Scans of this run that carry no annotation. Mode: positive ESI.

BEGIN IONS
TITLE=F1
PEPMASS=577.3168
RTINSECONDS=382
435.249 3
461.230 3
507.272 7
508.276 3
534.260 3
535.268 63
536.271 25
537.273 4
577.316 100
END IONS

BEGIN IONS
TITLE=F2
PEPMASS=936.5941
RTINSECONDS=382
164.085 87
165.088 11
264.110 47
265.112 8
500.334 38
501.337 12
528.330 71
529.332 24
530.339 4
655.432 100
656.436 43
657.438 9
782.535 70
783.538 36
784.541 9
END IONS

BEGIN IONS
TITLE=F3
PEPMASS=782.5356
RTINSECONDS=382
164.085 100
165.089 13
237.204 7
264.109 59
265.112 10
500.335 33
501.343 9
528.331 46
529.332 13
530.330 5
655.432 39
656.438 14
657.434 5
782.538 27
END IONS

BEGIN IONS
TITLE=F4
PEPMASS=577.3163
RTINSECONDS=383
435.249 3
447.213 3
507.273 7
508.275 3
534.263 3
535.268 65
536.271 26
537.274 4
577.316 100
END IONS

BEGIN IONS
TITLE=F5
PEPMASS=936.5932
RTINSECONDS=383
164.085 98
165.089 11
264.109 44
265.113 7
500.334 37
501.338 12
528.330 69
529.333 24
530.336 5
655.433 100
656.436 42
657.439 8
782.534 71
783.538 39
784.541 9
END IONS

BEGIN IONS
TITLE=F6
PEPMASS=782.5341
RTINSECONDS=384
105.041 5
117.041 5
164.085 100
165.087 8
237.205 5
264.110 55
265.114 8
500.334 26
501.341 7
528.333 34
529.332 17
655.432 45
656.433 14
701.539 7
779.457 8
779.544 6
780.523 7
782.531 25
END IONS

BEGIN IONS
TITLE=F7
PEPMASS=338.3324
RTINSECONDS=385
74.063 9
81.038 18
83.054 10
95.055 17
97.073 17
102.061 10
107.057 20
109.073 18
111.052 16
121.074 10
123.089 10
134.070 11
135.093 22
256.247 100
257.253 42
303.300 10
321.304 10
338.331 50
END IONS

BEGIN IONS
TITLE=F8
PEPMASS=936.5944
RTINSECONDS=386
121.038 9
157.083 6
164.085 100
165.088 13
264.109 45
265.114 9
500.335 41
501.334 17
528.330 88
529.333 24
577.318 6
655.433 86
656.438 53
657.438 12
782.534 66
783.537 40
784.545 14
933.551 6
END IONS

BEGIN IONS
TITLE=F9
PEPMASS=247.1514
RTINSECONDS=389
83.030 5
107.032 14
124.061 100
125.062 6
148.063 22
165.093 5
189.094 5
END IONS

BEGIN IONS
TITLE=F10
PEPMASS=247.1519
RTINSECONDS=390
107.032 5
124.061 100
125.064 10
148.064 34
165.091 11
189.090 4
END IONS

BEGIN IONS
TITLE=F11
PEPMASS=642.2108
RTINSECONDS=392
223.046 22
225.027 17
237.063 84
238.064 12
266.985 12
281.038 11
284.997 38
299.049 45
300.050 20
355.060 100
356.061 39
357.059 23
359.019 22
371.093 19
606.377 28
607.378 13
608.377 11
640.439 14
END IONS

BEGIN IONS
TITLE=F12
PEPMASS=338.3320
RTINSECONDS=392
69.037 6
81.037 5
83.054 13
95.055 9
97.070 7
100.046 11
121.075 6
135.094 7
139.087 7
142.100 6
149.109 8
167.972 100
168.974 15
169.969 9
256.249 45
257.253 16
336.174 11
338.332 28
END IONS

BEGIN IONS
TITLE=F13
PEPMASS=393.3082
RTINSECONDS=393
134.071 46
149.000 14
197.115 8
211.131 7
214.117 8
215.125 7
224.140 7
241.142 7
253.144 14
254.149 6
267.159 8
268.168 100
269.173 24
312.315 12
322.239 8
323.248 7
391.277 8
393.307 54
END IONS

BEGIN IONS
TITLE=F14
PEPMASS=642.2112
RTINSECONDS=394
223.047 24
225.027 16
237.064 85
238.064 21
266.987 12
281.040 15
284.998 44
285.996 11
299.050 50
300.051 15
341.009 12
355.061 100
356.062 33
357.059 20
359.018 29
371.094 19
639.437 10
640.452 12
END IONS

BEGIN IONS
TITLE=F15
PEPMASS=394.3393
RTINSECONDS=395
134.071 12
135.076 1
253.143 1
268.168 4
269.171 1
312.314 1
322.242 3
323.249 3
324.250 1
394.340 100
END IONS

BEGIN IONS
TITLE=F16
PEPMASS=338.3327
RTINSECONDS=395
81.039 11
83.053 10
95.056 10
97.072 14
100.047 9
109.074 8
114.064 16
121.074 10
135.091 11
149.108 9
167.971 100
169.967 14
256.249 66
257.252 13
296.318 7
321.307 8
336.174 14
338.332 33
END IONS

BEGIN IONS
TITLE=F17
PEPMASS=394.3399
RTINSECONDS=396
134.071 12
135.074 1
268.169 2
322.243 3
323.249 3
324.253 1
394.340 100
END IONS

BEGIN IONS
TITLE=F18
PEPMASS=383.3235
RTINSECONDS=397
69.036 15
95.057 10
97.035 64
109.037 100
110.040 14
111.088 22
121.074 10
123.054 14
157.079 11
171.097 9
185.110 10
214.118 9
298.298 55
299.304 46
380.381 10
381.308 53
381.384 15
383.320 59
END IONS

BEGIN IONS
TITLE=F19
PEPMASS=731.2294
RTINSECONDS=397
311.247 77
312.251 17
313.263 15
609.148 13
650.308 21
651.197 45
652.203 17
653.194 41
654.201 18
679.194 22
680.198 14
681.192 21
711.220 98
712.223 49
713.218 100
714.220 46
729.230 31
731.229 30
END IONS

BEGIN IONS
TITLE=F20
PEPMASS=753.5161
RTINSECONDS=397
311.247 14
312.250 5
495.289 59
496.294 17
497.305 15
498.306 4
750.528 5
751.213 4
753.515 100
END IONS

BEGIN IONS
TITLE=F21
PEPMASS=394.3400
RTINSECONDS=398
134.072 15
135.075 1
268.168 1
322.242 4
323.249 4
324.253 1
394.340 100
END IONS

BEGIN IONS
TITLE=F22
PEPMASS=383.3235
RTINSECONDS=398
69.036 19
81.038 10
95.055 7
97.035 57
109.037 100
110.040 9
111.088 23
121.076 6
123.055 10
159.094 6
177.107 6
183.097 6
271.193 8
298.298 30
299.300 20
381.309 22
381.384 11
383.323 39
END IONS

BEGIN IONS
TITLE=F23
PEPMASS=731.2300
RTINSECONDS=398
311.246 28
313.262 18
591.297 9
609.152 10
651.199 37
652.202 15
653.197 42
654.200 14
679.192 24
680.196 10
681.190 19
711.220 90
712.222 44
713.219 100
714.220 41
715.229 9
729.229 15
731.225 15
END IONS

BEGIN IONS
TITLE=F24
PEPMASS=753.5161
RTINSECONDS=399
311.248 25
312.249 3
313.263 3
473.307 2
495.289 48
496.290 9
497.306 32
498.312 10
499.310 3
607.248 2
750.524 6
751.212 7
751.501 3
751.523 3
753.514 100
END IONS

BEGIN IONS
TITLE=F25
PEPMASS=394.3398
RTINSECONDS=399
134.071 14
135.075 2
322.243 4
323.249 4
324.253 1
394.340 100
END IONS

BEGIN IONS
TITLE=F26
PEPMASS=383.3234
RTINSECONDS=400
69.036 36
81.037 15
97.035 97
109.037 100
109.074 7
110.039 9
111.090 18
123.053 9
123.089 6
133.075 8
145.079 7
171.096 6
253.185 7
271.193 7
298.299 14
299.302 16
381.307 9
383.322 44
END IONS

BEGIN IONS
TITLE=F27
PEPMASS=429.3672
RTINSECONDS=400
149.073 11
163.089 18
165.069 100
166.072 9
175.092 8
177.070 22
191.087 14
201.109 5
205.103 16
219.119 7
233.138 6
429.366 14
END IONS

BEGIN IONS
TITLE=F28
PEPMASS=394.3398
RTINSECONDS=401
109.037 1
134.071 17
135.074 2
322.243 4
323.250 4
394.340 100
END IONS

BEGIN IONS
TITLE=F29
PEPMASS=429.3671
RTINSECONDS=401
135.056 4
137.071 5
149.073 11
163.090 16
165.069 100
166.073 14
175.091 7
177.070 17
187.091 5
191.087 15
201.108 4
205.103 19
219.121 11
429.367 13
END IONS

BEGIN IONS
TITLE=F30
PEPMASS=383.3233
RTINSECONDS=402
69.037 19
93.038 7
95.057 9
97.035 99
109.037 100
109.074 8
110.041 7
111.088 26
123.054 11
133.077 8
149.108 6
189.148 9
271.193 11
298.299 28
299.303 17
380.376 6
381.307 6
383.323 46
END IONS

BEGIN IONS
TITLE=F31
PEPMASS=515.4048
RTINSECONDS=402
193.100 100
194.105 11
237.094 16
END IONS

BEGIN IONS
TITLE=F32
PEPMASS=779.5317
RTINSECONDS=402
223.046 11
284.998 8
299.050 16
300.051 4
311.248 4
355.060 32
356.063 11
357.059 8
359.019 11
360.018 5
371.092 10
372.094 4
429.082 8
430.082 4
495.289 73
496.292 20
497.296 5
779.531 100
END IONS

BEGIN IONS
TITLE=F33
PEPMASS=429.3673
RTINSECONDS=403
137.072 5
149.073 12
163.090 18
165.069 100
166.073 13
175.090 6
177.070 19
191.087 16
205.104 19
219.121 9
429.367 13
END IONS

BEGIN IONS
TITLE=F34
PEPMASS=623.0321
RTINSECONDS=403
289.931 5
331.944 9
351.951 6
353.947 5
393.964 17
395.960 4
413.969 11
415.966 11
455.983 14
457.980 4
475.990 18
477.986 33
540.004 80
541.005 9
558.015 26
623.032 100
END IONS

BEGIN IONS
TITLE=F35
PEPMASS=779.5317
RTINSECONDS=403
223.047 18
225.030 8
281.038 9
284.998 17
299.049 37
300.050 10
341.010 8
355.061 62
356.061 26
357.060 17
359.020 26
360.019 11
371.093 21
373.087 9
429.084 14
495.289 67
496.291 19
779.532 100
END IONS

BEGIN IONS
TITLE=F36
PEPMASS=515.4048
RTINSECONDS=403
193.100 100
194.104 15
237.093 14
END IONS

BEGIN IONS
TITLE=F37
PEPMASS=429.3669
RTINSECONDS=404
137.072 5
149.073 13
163.090 17
165.069 100
166.073 11
175.091 6
177.070 18
191.087 18
205.104 14
219.121 8
233.137 5
429.367 10
END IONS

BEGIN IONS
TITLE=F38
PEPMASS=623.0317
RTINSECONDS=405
289.931 5
331.943 10
351.952 6
353.948 4
373.957 4
393.964 18
413.970 10
415.967 10
455.983 15
457.981 5
475.990 19
477.986 32
478.983 4
540.004 83
541.007 9
558.016 27
623.032 100
END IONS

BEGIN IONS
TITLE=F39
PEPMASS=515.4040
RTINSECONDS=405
95.056 4
105.040 7
193.100 100
194.105 6
235.080 8
237.095 19
512.513 5
513.391 5
END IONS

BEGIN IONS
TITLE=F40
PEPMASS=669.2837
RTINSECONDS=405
283.249 4
311.287 4
531.235 4
567.217 19
568.217 5
569.210 6
573.286 6
591.258 5
609.261 26
610.265 12
611.262 7
612.263 4
626.229 3
627.238 36
628.242 14
629.237 9
634.313 7
669.286 100
END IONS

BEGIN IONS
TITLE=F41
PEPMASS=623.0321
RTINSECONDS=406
287.934 4
289.931 7
329.948 4
331.944 12
351.951 8
353.945 5
393.964 21
395.960 4
413.971 13
415.966 13
455.983 17
457.978 6
475.989 21
477.985 33
540.004 89
541.007 11
558.015 29
623.032 100
END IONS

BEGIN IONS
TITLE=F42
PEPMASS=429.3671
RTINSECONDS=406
137.072 6
149.073 12
159.094 4
163.090 18
165.069 100
166.073 10
175.091 6
177.071 16
191.087 17
201.109 5
205.104 16
219.121 8
233.137 5
429.368 10
END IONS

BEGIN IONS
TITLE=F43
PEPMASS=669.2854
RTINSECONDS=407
531.240 3
567.214 19
568.217 8
569.214 7
573.284 9
574.286 3
591.259 4
609.261 27
610.266 12
611.261 11
627.236 34
628.240 13
629.238 11
630.237 4
633.310 4
634.311 6
637.258 3
669.285 100
END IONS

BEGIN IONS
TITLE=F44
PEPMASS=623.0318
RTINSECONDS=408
269.924 4
289.931 6
290.916 4
331.944 10
333.939 4
351.951 7
353.947 4
393.963 20
413.970 13
415.966 13
455.982 17
457.979 6
475.989 21
477.985 34
540.004 87
541.007 9
558.015 28
623.031 100
END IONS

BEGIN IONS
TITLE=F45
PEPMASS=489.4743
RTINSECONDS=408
110.056 4
128.081 3
142.048 2
151.099 6
156.079 3
163.056 2
164.085 3
166.124 10
179.133 2
198.117 13
199.122 2
207.168 6
221.184 3
370.241 1
401.387 2
419.392 4
487.363 4
489.473 100
END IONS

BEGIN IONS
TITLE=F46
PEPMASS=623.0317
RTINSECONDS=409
289.932 5
331.944 11
333.938 4
351.952 7
353.946 4
373.957 4
393.964 19
413.971 10
415.966 11
455.982 15
457.978 5
475.990 19
477.985 32
540.004 85
541.006 9
558.015 28
623.032 100
END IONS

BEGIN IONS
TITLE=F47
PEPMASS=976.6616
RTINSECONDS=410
109.000 14
164.086 29
224.148 8
272.115 71
273.119 14
300.112 13
427.213 4
540.403 15
541.408 4
568.398 50
569.403 23
570.408 4
695.501 100
696.503 49
697.508 13
822.603 43
823.607 31
824.610 10
END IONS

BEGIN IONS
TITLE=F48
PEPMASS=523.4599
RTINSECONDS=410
96.039 5
97.036 1
105.042 5
152.109 6
185.089 2
186.097 2
190.883 3
200.114 10
227.946 2
229.947 3
232.105 7
233.104 2
241.155 5
255.172 4
256.186 1
521.377 1
521.454 2
523.460 100
END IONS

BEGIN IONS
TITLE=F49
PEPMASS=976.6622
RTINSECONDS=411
109.001 8
164.085 30
224.149 7
272.115 88
273.117 13
300.111 14
427.216 5
540.403 10
541.402 5
568.397 54
569.402 21
570.405 4
695.501 100
696.505 47
697.506 10
822.602 42
823.606 23
824.610 6
END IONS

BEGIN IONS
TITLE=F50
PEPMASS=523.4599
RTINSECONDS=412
96.038 4
105.041 3
149.109 3
152.108 8
185.088 4
200.112 7
232.105 8
241.154 6
255.173 3
256.175 2
257.181 2
295.142 2
299.053 2
520.435 2
521.300 2
521.388 2
521.477 4
523.460 100
END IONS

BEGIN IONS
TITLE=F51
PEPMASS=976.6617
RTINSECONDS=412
109.000 13
163.077 5
164.085 35
224.148 8
272.115 100
273.118 18
300.112 17
540.402 15
541.405 5
568.398 56
569.401 23
570.407 6
695.501 100
696.504 46
697.511 10
822.603 51
823.606 27
824.608 7
END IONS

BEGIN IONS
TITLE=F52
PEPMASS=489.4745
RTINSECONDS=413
108.998 2
110.056 5
128.081 13
151.100 6
152.106 2
155.042 2
156.079 6
164.086 6
166.125 12
167.127 2
179.134 2
198.117 16
199.122 2
207.167 9
221.185 2
419.394 6
487.364 3
489.474 100
END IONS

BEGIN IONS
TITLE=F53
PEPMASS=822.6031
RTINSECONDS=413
107.059 7
117.043 8
121.038 6
163.075 9
164.084 39
224.149 13
231.102 6
272.114 100
273.117 15
300.112 13
540.408 15
568.396 45
569.404 19
695.500 39
696.508 17
819.533 10
820.589 7
822.601 46
END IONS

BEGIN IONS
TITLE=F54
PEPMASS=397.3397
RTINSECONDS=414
69.036 25
83.053 19
97.035 59
98.039 8
105.040 7
109.037 100
110.040 9
134.073 6
161.111 7
271.194 7
312.313 47
313.320 28
364.312 7
394.342 6
394.396 19
395.340 18
395.397 12
397.338 48
END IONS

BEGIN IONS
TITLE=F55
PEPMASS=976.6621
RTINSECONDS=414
109.001 11
164.085 29
224.147 5
272.115 75
273.118 13
300.110 18
540.404 10
541.408 4
568.399 46
569.401 17
695.501 100
696.505 45
697.507 11
822.603 44
823.607 29
824.609 8
END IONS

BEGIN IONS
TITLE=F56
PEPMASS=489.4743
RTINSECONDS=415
81.038 2
108.999 2
110.055 3
121.038 2
128.082 8
151.100 6
156.079 6
164.086 5
166.124 14
167.125 2
198.117 13
199.120 3
207.170 6
221.186 3
419.392 3
420.395 2
487.362 2
489.474 100
END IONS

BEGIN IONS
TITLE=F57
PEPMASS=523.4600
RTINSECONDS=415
96.037 5
105.042 3
107.056 2
152.107 7
183.100 1
185.087 4
186.090 2
200.112 5
213.126 1
232.104 11
233.108 2
237.097 1
241.153 6
255.175 4
256.178 1
363.172 1
520.396 1
523.460 100
END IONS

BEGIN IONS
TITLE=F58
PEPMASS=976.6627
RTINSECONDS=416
109.000 14
163.077 5
164.085 29
224.149 7
272.115 83
273.118 15
300.110 12
540.404 14
541.410 8
568.399 53
569.403 19
693.486 8
695.502 100
696.504 54
697.506 11
822.602 42
823.612 20
824.610 9
END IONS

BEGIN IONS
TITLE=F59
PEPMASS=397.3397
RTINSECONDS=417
69.036 21
81.038 7
83.054 13
95.056 8
97.035 75
107.057 4
109.037 100
110.040 6
123.054 11
125.106 5
147.094 5
271.194 4
312.315 40
313.317 16
394.398 7
395.343 5
395.400 7
397.340 39
END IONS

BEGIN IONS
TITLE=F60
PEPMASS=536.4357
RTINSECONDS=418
105.042 57
119.058 100
121.074 87
143.062 56
147.092 57
157.080 89
159.092 51
161.111 77
169.080 60
171.096 75
173.111 49
175.128 48
183.097 72
187.128 70
197.113 63
199.129 53
444.369 86
533.251 57
END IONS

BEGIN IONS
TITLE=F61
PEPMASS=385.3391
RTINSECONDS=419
81.038 7
95.056 7
97.035 63
98.040 5
109.037 100
109.073 7
110.040 6
121.074 5
123.054 19
133.076 4
135.091 5
147.094 5
159.095 5
163.089 5
173.112 5
255.195 5
367.329 8
385.339 37
END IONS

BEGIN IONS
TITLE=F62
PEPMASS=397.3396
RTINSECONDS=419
69.036 22
83.054 15
95.055 7
97.035 60
109.037 100
110.040 10
123.055 5
125.106 8
147.093 4
312.314 20
313.319 11
394.397 6
395.340 5
395.401 6
397.338 53
END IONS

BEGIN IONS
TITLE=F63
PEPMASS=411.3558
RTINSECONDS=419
95.057 13
97.034 56
105.043 10
109.037 100
109.073 13
123.055 12
131.059 9
159.095 11
163.088 9
189.142 9
306.306 10
362.370 23
363.374 22
391.372 12
408.378 16
409.341 11
409.380 14
411.356 33
END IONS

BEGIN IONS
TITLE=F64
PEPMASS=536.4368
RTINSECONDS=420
105.041 50
109.074 48
119.058 100
131.059 42
145.077 47
147.093 54
157.080 57
159.095 43
171.095 43
173.110 42
175.128 50
183.095 48
185.112 46
199.128 43
209.114 40
444.371 62
445.373 43
533.254 49
END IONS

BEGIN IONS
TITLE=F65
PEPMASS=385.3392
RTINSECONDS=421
81.038 7
95.056 7
97.035 59
107.057 4
109.037 100
109.073 4
110.040 8
123.054 16
133.077 5
135.092 5
147.093 5
159.094 5
163.089 5
173.111 4
255.195 4
367.328 10
385.338 33
END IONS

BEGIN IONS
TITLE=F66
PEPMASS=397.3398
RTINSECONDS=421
69.036 20
81.038 8
83.054 15
97.035 76
109.036 100
109.072 10
110.041 9
123.054 16
125.106 8
161.111 10
271.194 7
312.315 57
313.317 31
364.313 7
394.337 7
395.340 9
395.403 9
397.340 73
END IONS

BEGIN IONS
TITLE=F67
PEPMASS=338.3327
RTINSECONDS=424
71.053 6
81.038 11
83.053 8
95.057 7
97.072 14
107.057 7
111.051 6
114.062 11
121.075 10
135.096 7
149.109 9
256.248 100
257.253 11
321.309 5
338.331 20
END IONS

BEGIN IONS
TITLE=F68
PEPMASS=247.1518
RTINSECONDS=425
107.032 5
124.061 100
148.064 20
165.090 20
END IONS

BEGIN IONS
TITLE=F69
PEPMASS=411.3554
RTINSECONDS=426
95.055 10
97.035 63
98.039 7
109.037 100
123.055 15
133.077 7
137.107 7
145.078 7
147.096 7
159.097 7
163.091 8
171.095 8
187.129 6
199.129 10
213.147 7
245.173 6
409.338 13
411.356 33
END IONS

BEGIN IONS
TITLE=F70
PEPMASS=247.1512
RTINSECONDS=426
107.033 5
124.061 100
125.063 5
148.063 27
165.093 11
END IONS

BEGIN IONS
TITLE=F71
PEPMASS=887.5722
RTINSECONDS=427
531.236 10
548.238 4
549.249 11
559.236 10
560.237 4
591.259 100
592.263 42
593.266 9
607.259 4
608.263 18
609.270 56
610.273 18
611.279 5
869.563 8
870.565 7
885.561 7
887.572 25
END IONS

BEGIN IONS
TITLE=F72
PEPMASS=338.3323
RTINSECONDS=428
83.054 6
97.035 6
97.070 4
105.045 5
109.072 11
110.076 5
111.052 6
111.088 10
121.073 8
135.091 13
139.089 5
177.143 7
256.249 100
257.252 13
336.192 6
338.331 24
END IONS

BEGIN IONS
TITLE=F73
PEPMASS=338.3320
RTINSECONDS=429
83.054 8
93.040 5
95.056 11
97.037 8
111.087 5
114.063 7
119.058 6
121.074 5
149.109 6
153.103 5
256.250 100
257.252 18
303.290 5
338.331 27
END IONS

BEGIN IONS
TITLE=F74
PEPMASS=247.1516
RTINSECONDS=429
107.032 12
124.061 100
148.065 25
165.093 12
204.075 6
END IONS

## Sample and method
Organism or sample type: Moorena bouillonii
Mass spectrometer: impact HD
Study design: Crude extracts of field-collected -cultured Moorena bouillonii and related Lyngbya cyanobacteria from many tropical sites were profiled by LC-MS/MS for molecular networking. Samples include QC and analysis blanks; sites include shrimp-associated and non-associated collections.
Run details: setting: Guam; latitude and longitude as deposited: 13.44 N, 144.64 E; shrimp association: shrimp; material: cyanobacterial biomass; extract: dichloromethane-methanol (2:1)
Project: Moorena bouillonii extracts
